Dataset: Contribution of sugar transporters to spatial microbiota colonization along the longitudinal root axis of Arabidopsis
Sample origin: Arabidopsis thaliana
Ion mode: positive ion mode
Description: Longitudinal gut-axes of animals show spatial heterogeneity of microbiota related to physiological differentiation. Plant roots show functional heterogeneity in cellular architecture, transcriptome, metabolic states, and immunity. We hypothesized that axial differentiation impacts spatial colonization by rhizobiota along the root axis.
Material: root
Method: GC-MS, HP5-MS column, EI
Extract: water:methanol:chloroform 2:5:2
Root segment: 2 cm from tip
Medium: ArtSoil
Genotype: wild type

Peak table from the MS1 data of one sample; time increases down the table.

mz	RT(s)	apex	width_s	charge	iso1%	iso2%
111.031	807	6.2e3	1	-	-	-
127.026	807	5.7e3	4	-	-	-
127.056	807	5.6e3	2	-	-	-
270.113	807	5.1e3	1	-	-	-
119.001	807	4.5e3	1	-	-	-
103.017	807	4.4e3	1	-	-	-
361.165	807	4.3e3	1	-	-	-
175.064	807	4.2e3	2	-	-	-
242.117	807	4.0e3	2	-	-	-
119.033	807	3.9e3	1	-	-	-
239.061	807	3.8e3	1	-	-	-
227.099	807	3.7e3	1	-	-	-
256.092	807	3.6e3	1	-	-	-
148.176	807	3.5e3	2	-	-	-
125.044	807	2.8e3	1	-	-	-
437.194	807	2.7e3	2	1	36	-
241.101	807	2.7e3	1	-	-	-
85.047	807	2.6e3	2	-	-	-
216.096	807	2.6e3	2	-	-	-
244.113	807	6.4e3	1	-	-	-
309.139	807	3.6e3	2	1	27	-
91.057	807	3.3e3	3	-	-	-
379.171	807	2.6e3	2	-	-	-
105.032	807	2.5e3	1	-	-	-
253.020	808	2.8e3	3	-	-	-
277.150	809	3.3e3	2	-	-	-
333.141	810	7.3e3	2	1	31	-
307.159	810	4.9e3	2	1	28	18
189.080	810	6.6e3	2	-	-	-
205.108	810	4.1e3	2	-	-	-
130.068	813	2.9e3	2	-	-	-
257.107	813	5.3e3	2	-	-	-
251.095	813	5.3e3	1	-	-	-
117.038	813	5.2e3	2	-	-	-
152.084	813	3.4e3	2	-	-	-
295.086	813	2.3e4	1	1	23	11
317.163	813	1.1e4	2	1	28	15
129.039	813	7.4e3	2	-	-	-
221.074	813	5.5e3	1	-	-	-
201.133	813	5.5e3	2	-	-	-
103.019	813	4.7e3	2	-	-	-
83.085	813	3.0e3	2	-	-	-
189.086	813	2.5e3	4	-	-	-
129.069	814	3.4e3	2	-	-	-
117.069	814	3.3e3	3	-	-	-
247.121	814	2.9e3	2	-	-	-
292.138	814	7.3e3	2	-	-	-
299.076	814	1.1e4	2	1	26	-
172.098	814	2.7e3	2	-	-	-
174.115	815	2.5e3	2	-	-	-
276.093	817	5.5e3	2	1	24	17
218.089	817	4.5e3	3	-	-	-
292.137	817	8.0e3	2	1	30	18
221.087	817	2.7e3	5	-	-	-
171.078	818	9.2e3	3	1	20	-
99.038	818	2.9e3	3	-	-	-
257.110	819	2.5e3	2	-	-	-
392.177	821	3.1e3	2	1	39	18
219.082	822	2.8e3	7	-	-	-
334.208	823	2.8e3	2	1	37	16
189.080	825	6.1e3	2	1	17	-
255.125	825	4.3e3	2	-	-	-
372.166	825	4.5e3	2	-	-	-
282.109	825	3.6e3	1	-	-	-
254.118	825	3.3e3	2	-	-	-
133.042	825	4.1e3	1	-	-	-
218.087	826	6.1e3	9	-	-	-
326.980	826	3.7e3	1	1	31	26
281.056	826	1.7e4	2	-	-	-
400.991	826	1.5e4	2	1	39	29
207.036	826	1.4e4	2	1	21	14
267.005	826	8.0e3	2	-	-	-
458.980	826	7.5e3	2	1	39	34
475.011	826	6.5e3	2	1	45	39
324.993	826	5.8e3	2	1	35	-
283.055	826	3.5e3	2	-	-	-
384.963	826	2.6e3	2	1	38	-
324.995	826	5.8e3	2	1	35	-
282.057	826	5.7e3	1	-	-	-
295.108	826	3.8e3	2	-	-	-
433.090	826	3.2e3	2	1	27	-
415.050	826	2.5e3	2	-	-	-
117.042	827	2.5e3	2	-	-	-
299.077	828	3.3e3	2	1	25	-
357.118	828	2.5e3	1	-	-	-
219.082	828	3.1e3	8	-	-	-
204.103	831	1.8e4	2	1	23	10
191.094	831	1.3e4	2	1	22	9
219.090	832	3.8e3	2	-	-	-
333.139	832	1.4e4	1	-	-	-
292.137	832	9.7e3	2	1	29	17
117.073	832	7.4e3	2	-	-	-
213.034	833	9.6e3	2	-	-	-
319.159	833	9.2e3	2	1	31	19
72.041	833	7.8e3	2	-	-	-
163.099	833	6.5e3	2	1	20	12
232.097	833	6.2e3	4	-	-	-
117.035	833	5.6e3	2	-	-	-
151.043	833	5.3e3	2	-	-	-
189.080	833	4.5e3	3	-	-	-
421.178	833	4.1e3	2	-	-	-
135.034	833	2.6e3	2	-	-	-
129.075	833	2.3e4	2	-	-	-
285.065	833	2.0e4	2	1	22	-
133.049	833	2.0e4	2	-	-	-
231.093	833	1.8e4	2	-	-	-
67.019	833	1.8e4	2	-	-	-
303.130	833	1.5e4	2	1	28	-
143.054	833	1.4e4	2	1	13	-
229.111	833	1.3e4	2	1	22	-
301.097	833	1.2e4	2	1	27	-
207.037	833	9.2e3	2	1	18	18
218.086	833	8.4e3	4	-	-	-
150.053	833	8.2e3	2	-	-	-
437.176	833	7.9e3	2	1	38	21
215.067	833	6.8e3	2	-	-	-
99.030	833	6.4e3	2	-	-	-
245.105	833	5.7e3	2	1	24	-
115.059	833	5.7e3	2	-	-	-
331.123	833	5.5e3	2	1	32	-
134.043	833	5.0e3	3	-	-	-
61.012	833	4.8e3	4	-	-	-
223.086	833	4.6e3	2	-	-	-
141.040	833	4.5e3	2	-	-	-
287.054	833	4.3e3	2	-	-	-
111.012	833	4.2e3	2	-	-	-
171.015	833	3.7e3	2	-	-	-
139.005	833	3.3e3	2	-	-	-
205.058	833	2.9e3	2	-	-	-
244.098	833	2.9e3	1	-	-	-
116.043	833	2.8e3	1	-	-	-
190.085	833	2.7e3	2	-	-	-
97.049	833	2.7e3	2	-	-	-
233.093	833	2.5e3	1	1	26	-
185.061	833	1.0e4	2	-	-	-
130.071	833	5.0e3	2	-	-	-
201.062	833	3.1e3	3	-	-	-
191.006	833	2.5e3	2	-	-	-
237.100	834	4.9e3	2	1	21	-
105.035	834	8.9e3	2	1	9	-
130.066	837	3.3e3	11	-	-	-
145.069	837	2.5e3	2	-	-	-
285.228	837	1.6e4	2	1	22	-
129.040	837	1.1e4	2	-	-	-
258.228	838	5.9e3	2	1	25	-
118.040	838	3.2e3	1	-	-	-
174.115	838	3.1e3	2	-	-	-
204.102	838	4.2e3	4	-	-	-
209.136	838	2.5e3	2	-	-	-
118.078	839	4.9e3	2	-	-	-
218.109	839	1.0e4	1	-	-	-
191.095	839	7.2e3	3	1	23	15
224.160	839	2.5e3	2	-	-	-
133.018	839	3.9e3	3	-	-	-
189.082	839	3.6e3	3	-	-	-
133.049	839	3.5e3	1	-	-	-
203.095	839	3.0e3	2	-	-	-
129.072	839	3.8e3	2	-	-	-
117.073	839	1.1e4	2	-	-	-
333.142	840	1.3e4	2	1	30	20
292.138	840	1.2e4	2	1	26	14
143.055	840	3.4e3	8	-	-	-
219.082	842	2.6e3	6	-	-	-
218.087	843	5.2e3	5	-	-	-
172.100	844	7.8e3	2	-	-	-
117.072	844	4.1e3	2	-	-	-
173.067	844	1.2e4	2	-	-	-
89.043	844	1.0e4	2	1	12	-
66.022	844	4.3e3	31	-	-	-
141.027	844	3.2e3	2	-	-	-
245.106	844	3.1e3	3	-	-	-
84.031	844	2.7e3	2	-	-	-
101.041	844	3.3e3	2	-	-	-
129.071	844	2.8e3	3	-	-	-
174.110	845	2.6e3	1	-	-	-
146.080	848	5.7e3	2	-	-	-
379.182	848	4.9e3	2	1	38	19
378.165	849	3.3e3	2	-	-	-
221.089	849	3.0e3	4	-	-	-
231.091	849	2.1e4	2	1	27	16
246.110	849	1.9e4	2	-	-	-
131.039	849	1.8e4	3	1	16	-
158.051	849	1.6e4	2	-	-	-
133.017	849	1.4e4	2	-	-	-
143.055	849	1.3e4	3	1	17	-
176.043	849	9.2e3	2	-	-	-
247.108	849	8.7e3	2	-	-	-
232.092	849	7.1e3	1	-	-	-
61.013	849	5.8e3	2	1	10	-
288.114	849	5.8e3	2	1	33	-
72.040	849	4.6e3	2	-	-	-
156.063	849	4.4e3	2	-	-	-
230.096	849	4.0e3	2	-	-	-
422.157	849	3.7e3	2	-	-	-
406.160	849	3.5e3	2	1	33	21
116.057	849	3.5e3	2	-	-	-
347.156	849	3.2e3	2	-	-	-
145.068	849	3.1e3	2	-	-	-
245.244	849	3.0e3	4	-	-	-
261.123	849	3.0e3	2	-	-	-
